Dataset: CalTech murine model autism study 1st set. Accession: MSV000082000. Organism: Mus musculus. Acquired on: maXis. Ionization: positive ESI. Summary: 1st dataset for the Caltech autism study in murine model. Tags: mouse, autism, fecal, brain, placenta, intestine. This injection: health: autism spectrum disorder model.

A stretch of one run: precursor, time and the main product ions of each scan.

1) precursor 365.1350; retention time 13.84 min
strong (>30%): 365.135
medium (5-30%): 363.295 363.258 345.203 293.267 235.119 188.956 158.966 90.977
weak (<5%): 322.247 226.948 176.002

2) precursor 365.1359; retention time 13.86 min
strong (>30%): 365.133
medium (5-30%): 363.150 358.003 334.162 300.873 299.116 279.151 265.185 250.172 164.145 162.994 158.960 133.088 90.979

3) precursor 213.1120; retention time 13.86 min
strong (>30%): 213.112
medium (5-30%): 189.079 187.225 173.097 166.069 146.045 141.991 130.087
weak (<5%): 161.084

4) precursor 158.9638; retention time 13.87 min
strong (>30%): 90.976
medium (5-30%): 158.960 117.960 112.075 91.979 91.126

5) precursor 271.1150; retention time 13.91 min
strong (>30%): 271.117
medium (5-30%): 231.038 227.152 208.185 189.115 188.113 169.074 160.042
weak (<5%): 135.004

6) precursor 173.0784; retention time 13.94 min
strong (>30%): 173.080
medium (5-30%): 142.123 130.061
weak (<5%): 132.047 131.083

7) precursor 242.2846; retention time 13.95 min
strong (>30%): 242.283
medium (5-30%): 226.146 224.118 177.013 120.079 106.952

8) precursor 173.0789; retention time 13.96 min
strong (>30%): 173.077
medium (5-30%): 130.061
weak (<5%): 158.098 135.078 131.939 128.106 113.035 90.978

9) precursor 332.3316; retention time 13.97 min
strong (>30%): 332.334
medium (5-30%): 330.348 330.234 287.248 240.267 236.057 217.074 171.005 91.056
weak (<5%): 314.082 171.146

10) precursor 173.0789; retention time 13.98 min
strong (>30%): 173.079
medium (5-30%): 133.933 131.070 130.065 101.007
weak (<5%): 132.083

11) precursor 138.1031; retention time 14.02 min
strong (>30%): 138.103
medium (5-30%): 122.084 110.097 79.022

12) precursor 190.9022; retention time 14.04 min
strong (>30%): 174.079 166.980 150.052 149.933 137.094 135.069 132.067 125.067 123.974 115.109 107.060

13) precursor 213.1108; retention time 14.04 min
strong (>30%): 213.111
medium (5-30%): 173.107 172.086 131.087 130.083
weak (<5%): 198.098 170.189 109.065

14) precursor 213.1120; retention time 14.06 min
strong (>30%): 213.109
medium (5-30%): 192.809 172.068 156.089 131.073 130.088 108.081
weak (<5%): 132.088

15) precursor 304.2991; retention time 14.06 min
strong (>30%): 304.297 212.237 101.072
medium (5-30%): 302.147 298.731 275.077 274.172 264.895 221.956 213.248 189.141 168.039 104.010 91.055

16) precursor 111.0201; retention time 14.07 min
strong (>30%): 109.019 100.952 98.006 97.009 88.004

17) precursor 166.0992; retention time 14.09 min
strong (>30%): 166.101 124.086
medium (5-30%): 150.064 149.070 149.022 148.089 148.076 125.106 123.087 120.079 108.005 83.061
weak (<5%): 125.065

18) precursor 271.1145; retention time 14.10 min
strong (>30%): 271.114
medium (5-30%): 269.205 269.176 229.145 215.146 202.995 200.103 188.113 184.896 172.090 152.999 148.087 147.076 135.112

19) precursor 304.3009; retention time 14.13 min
strong (>30%): 304.297
medium (5-30%): 302.206 221.114 212.237 101.072 91.056
weak (<5%): 215.089 213.229 199.025 190.020 92.055 91.035

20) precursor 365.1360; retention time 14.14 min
strong (>30%): 365.137
medium (5-30%): 363.280 363.239 363.177 322.969 298.988 226.957 195.109 163.076 158.964 158.948 125.024
weak (<5%): 273.261 146.982

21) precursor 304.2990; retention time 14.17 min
strong (>30%): 304.303
medium (5-30%): 286.148 265.128 257.057 212.238 190.012 176.088 168.034 131.091 113.060 102.070 91.056
weak (<5%): 218.087 101.068

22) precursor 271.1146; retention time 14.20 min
strong (>30%): 271.117
medium (5-30%): 238.077 229.150 204.902 188.128 129.093
weak (<5%): 124.086

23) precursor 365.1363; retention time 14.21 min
strong (>30%): 365.135
medium (5-30%): 226.952
weak (<5%): 363.245 363.184 363.143 347.310 287.155 286.206 250.110 207.009 198.022 193.122 184.887 169.047

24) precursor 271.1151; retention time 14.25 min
strong (>30%): 271.116
medium (5-30%): 231.119 208.913 174.093 172.088 171.092 157.023 150.101 133.048 131.077
weak (<5%): 215.117 205.019 161.036

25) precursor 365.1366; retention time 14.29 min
strong (>30%): 365.138
medium (5-30%): 363.149 363.114 336.206 318.085 312.994 303.165 226.949 221.115 174.953 162.999 158.963 90.978 83.088

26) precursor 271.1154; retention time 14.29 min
strong (>30%): 271.113
medium (5-30%): 269.211 230.141 229.136 228.148 186.069 166.094 149.071 146.096 136.050 135.000 124.091
weak (<5%): 212.242

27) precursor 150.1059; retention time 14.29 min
strong (>30%): 150.106
medium (5-30%): 136.103 133.078 132.063 126.968 123.077 108.071 80.949

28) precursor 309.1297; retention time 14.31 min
strong (>30%): 309.131
medium (5-30%): 307.190 307.164 307.113 269.165 267.200 249.109 210.105 183.051 178.082 176.043 166.097 149.104 90.980

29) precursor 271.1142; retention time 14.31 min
strong (>30%): 271.116
medium (5-30%): 269.136 230.140 162.048 135.002
weak (<5%): 173.072 133.982

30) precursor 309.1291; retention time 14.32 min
strong (>30%): 309.131
medium (5-30%): 307.188 307.160 229.209 190.131 159.111 150.053 130.050
weak (<5%): 254.170 242.924 240.954 147.061 90.979 85.067

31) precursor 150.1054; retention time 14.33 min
strong (>30%): 134.069 132.083 110.097 86.054 80.947

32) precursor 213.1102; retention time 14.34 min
strong (>30%): 213.112
medium (5-30%): 198.085 186.130 185.071 180.090 171.100 145.020 131.059 125.105
weak (<5%): 202.012

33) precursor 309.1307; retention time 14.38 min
strong (>30%): 309.130
medium (5-30%): 307.182 306.995 277.081 273.085 250.106 232.050 231.909 157.106 125.075 90.972 83.084 80.946
weak (<5%): 267.075

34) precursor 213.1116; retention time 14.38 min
strong (>30%): 213.114
medium (5-30%): 195.132 176.104 172.093 172.066 170.071 160.074 131.029 130.085
weak (<5%): 198.086

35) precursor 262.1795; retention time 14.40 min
strong (>30%): 238.000 235.882 231.181 228.232 215.883 195.086 194.017 189.095 172.096 163.121 109.077

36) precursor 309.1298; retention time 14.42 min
strong (>30%): 309.130
medium (5-30%): 307.313 307.273 307.220 307.177 307.112 269.129 269.010 251.247 242.859 193.162 164.087 101.069

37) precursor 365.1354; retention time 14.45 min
strong (>30%): 365.137
medium (5-30%): 363.242 361.878 298.974 265.102 226.952 222.135 158.965
weak (<5%): 275.138 266.110 252.873 184.885 162.999 131.858

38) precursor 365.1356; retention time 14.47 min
strong (>30%): 365.136
medium (5-30%): 363.256 326.184 249.111 225.069 213.168 187.084 176.980 165.043 158.964 101.075 90.977
weak (<5%): 264.126 111.054

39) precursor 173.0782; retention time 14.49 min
strong (>30%): 173.078
medium (5-30%): 130.060

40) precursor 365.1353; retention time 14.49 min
strong (>30%): 365.134
medium (5-30%): 298.968 295.080 226.951 158.963 90.976
weak (<5%): 363.199 347.160 285.173 237.110 228.944 210.084 207.059 133.063

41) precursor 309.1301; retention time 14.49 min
strong (>30%): 309.133
medium (5-30%): 307.186 307.112 267.074 249.114 244.078 242.995 175.031 172.034 151.041 142.046 123.035 115.041 90.978

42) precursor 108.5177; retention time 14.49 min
strong (>30%): 108.082
medium (5-30%): 108.909 108.883 107.966

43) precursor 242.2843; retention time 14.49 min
strong (>30%): 242.286
medium (5-30%): 228.825 226.161 201.113 184.113 184.048 175.004 171.077 89.069
weak (<5%): 212.136

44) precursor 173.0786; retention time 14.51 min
strong (>30%): 173.077
medium (5-30%): 158.088 151.937 101.068

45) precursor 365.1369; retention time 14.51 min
strong (>30%): 365.138
medium (5-30%): 363.254 319.222 304.939 304.122 291.770 243.097 235.133 226.953 198.106 184.889 163.002 158.970 90.978

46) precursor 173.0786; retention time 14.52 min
strong (>30%): 173.078
medium (5-30%): 134.065 130.059 130.042

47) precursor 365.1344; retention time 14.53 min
strong (>30%): 365.136
medium (5-30%): 363.243 363.179 299.122 226.951 162.995 90.977
weak (<5%): 325.012 307.228 298.971 226.920 192.081 164.007 158.970

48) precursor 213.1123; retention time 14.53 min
strong (>30%): 213.112
medium (5-30%): 130.087 112.038
weak (<5%): 179.101 172.111

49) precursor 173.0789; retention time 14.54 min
strong (>30%): 173.078
medium (5-30%): 132.076 130.061
weak (<5%): 145.068

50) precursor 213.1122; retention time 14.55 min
strong (>30%): 213.109
medium (5-30%): 200.108 199.102 195.132 194.079 153.084 146.067 131.088 130.085 129.046 83.089
weak (<5%): 169.034

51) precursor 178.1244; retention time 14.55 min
strong (>30%): 178.125
medium (5-30%): 164.130 163.106 149.103 139.124 137.092 136.087 122.085 122.053 119.049 95.059
weak (<5%): 132.997

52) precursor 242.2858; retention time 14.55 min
strong (>30%): 242.285
medium (5-30%): 240.062 221.019 186.090 138.105 133.060 113.967 107.967
weak (<5%): 199.106 183.175 151.984 124.083 90.976

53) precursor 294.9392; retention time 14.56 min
strong (>30%): 226.952 158.969 90.977
medium (5-30%): 293.212 293.133 274.994 254.984 226.032 191.129 186.034 185.072 172.086 140.067 97.104

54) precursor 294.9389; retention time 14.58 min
strong (>30%): 226.952 158.962
medium (5-30%): 293.216 293.182 293.138 273.020 226.924 214.099 211.083 175.097 158.014 156.992 151.008 90.977

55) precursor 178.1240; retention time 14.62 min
strong (>30%): 178.124 119.050
weak (<5%): 163.087 150.079 137.922 137.070 120.083 91.059

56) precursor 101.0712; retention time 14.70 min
strong (>30%): 101.071
medium (5-30%): 98.008
weak (<5%): 99.006 97.031 97.000 89.998 88.996 88.007 79.997 78.931

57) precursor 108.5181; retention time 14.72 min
strong (>30%): 98.013
medium (5-30%): 107.015 106.015 96.998 96.012 88.007 80.938

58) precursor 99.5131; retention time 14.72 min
strong (>30%): 97.009 88.005
medium (5-30%): 98.007 87.004 74.939
weak (<5%): 92.947 89.004 79.002 76.936

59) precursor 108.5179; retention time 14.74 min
strong (>30%): 98.014
medium (5-30%): 99.948 99.062 97.014 96.012 95.012 93.004 92.038 91.003 89.005
weak (<5%): 97.905 85.008

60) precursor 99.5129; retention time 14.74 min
strong (>30%): 97.010
medium (5-30%): 98.009 89.002 88.005 87.004

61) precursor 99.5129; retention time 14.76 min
strong (>30%): 97.010 88.005
medium (5-30%): 98.009 87.006
weak (<5%): 96.010

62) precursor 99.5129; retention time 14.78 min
strong (>30%): 98.008 97.010 88.005
medium (5-30%): 89.002 87.004 74.938

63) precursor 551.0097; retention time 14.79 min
strong (>30%): 537.989 537.000 528.996 527.991 115.964
medium (5-30%): 539.999 539.504 538.491 537.497 536.953 528.490 247.929 166.946 95.011

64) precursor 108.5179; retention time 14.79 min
strong (>30%): 98.014
medium (5-30%): 100.015 97.010 96.010 95.012 88.005 87.005 86.007 78.013
weak (<5%): 106.014 105.014 101.935 97.990 89.011

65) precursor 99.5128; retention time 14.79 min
strong (>30%): 97.010 88.005
medium (5-30%): 98.008 96.011 89.003 87.005 79.000
weak (<5%): 79.998

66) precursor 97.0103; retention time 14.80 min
strong (>30%): 97.009
medium (5-30%): 95.120 94.997 89.004 88.004 87.122 87.006 86.006 85.008 77.998

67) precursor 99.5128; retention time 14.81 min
strong (>30%): 97.010 88.005
medium (5-30%): 98.008 96.009 89.002 87.005 79.000

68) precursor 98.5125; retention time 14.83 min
strong (>30%): 97.010 96.010 87.005
medium (5-30%): 88.005 86.006 77.999
weak (<5%): 95.011 90.948

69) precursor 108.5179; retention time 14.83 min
strong (>30%): 98.015 96.009 87.005
medium (5-30%): 105.014 95.012 86.007 79.022 78.015 78.000
weak (<5%): 105.999 104.015 99.949 90.949 77.007

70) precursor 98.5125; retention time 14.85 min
strong (>30%): 96.010 87.005
medium (5-30%): 97.010 95.010 88.006 77.998
weak (<5%): 90.948 86.007

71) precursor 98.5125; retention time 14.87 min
strong (>30%): 96.010 87.005
medium (5-30%): 97.010 95.012 86.007 78.000
weak (<5%): 90.949

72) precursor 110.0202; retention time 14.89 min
strong (>30%): 96.010 87.005
medium (5-30%): 99.014 98.015 86.007 78.000
weak (<5%): 108.019 105.015 99.947 95.012

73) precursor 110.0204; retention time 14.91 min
strong (>30%): 99.014 96.010 87.005
medium (5-30%): 105.015 99.948 98.015 86.007 78.000
weak (<5%): 110.021 108.018 95.012

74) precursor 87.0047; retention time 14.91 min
strong (>30%): 87.005
medium (5-30%): 78.001 77.002

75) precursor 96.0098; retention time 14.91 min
strong (>30%): 96.009 94.012 87.005 86.951
medium (5-30%): 88.953 81.036 79.017 77.997

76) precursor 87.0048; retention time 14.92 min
strong (>30%): 87.005
medium (5-30%): 83.014 77.002 74.938

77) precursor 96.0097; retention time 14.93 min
strong (>30%): 96.008 94.019 90.946 88.953 79.021

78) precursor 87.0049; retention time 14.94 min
strong (>30%): 87.005
weak (<5%): 78.014

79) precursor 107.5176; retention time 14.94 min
strong (>30%): 95.012 86.005 79.022
medium (5-30%): 106.000 104.999 97.991 97.012 96.009 95.099 90.946 87.054 87.006 86.078 84.050

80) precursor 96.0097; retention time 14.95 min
strong (>30%): 96.012 87.004 86.003 85.009 79.022 77.001
medium (5-30%): 94.013 90.946 88.949 87.067

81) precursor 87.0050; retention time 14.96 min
strong (>30%): 87.005
medium (5-30%): 84.960 78.000
weak (<5%): 82.998 81.938 77.000

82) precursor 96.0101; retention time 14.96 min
strong (>30%): 96.010 87.005
medium (5-30%): 90.947 86.007 78.000 77.002
weak (<5%): 88.952

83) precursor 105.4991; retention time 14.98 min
strong (>30%): 99.946 99.019 97.987 96.990 90.951 90.021 88.953 87.006 79.022
medium (5-30%): 97.952 95.016 89.939 81.937

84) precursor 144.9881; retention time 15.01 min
strong (>30%): 142.958 123.992 121.966 117.979 116.975 98.971 84.961
medium (5-30%): 134.922 132.977 131.963 126.966 124.993 115.963 114.968

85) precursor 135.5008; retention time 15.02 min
strong (>30%): 125.010 123.992 117.961 116.007 90.947 79.023
medium (5-30%): 133.980 125.945 122.997 120.942 115.963 113.966 107.952 99.950

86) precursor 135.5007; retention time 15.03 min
strong (>30%): 123.990 117.958 116.003 115.963 99.949 90.947
medium (5-30%): 133.995 125.010 123.963 122.995 106.995 88.956 79.024 74.941

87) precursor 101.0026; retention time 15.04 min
strong (>30%): 98.008 97.010 96.011 90.948 88.005 87.005
medium (5-30%): 97.030 89.002 88.025 84.961 79.019 79.001
weak (<5%): 99.009 91.019
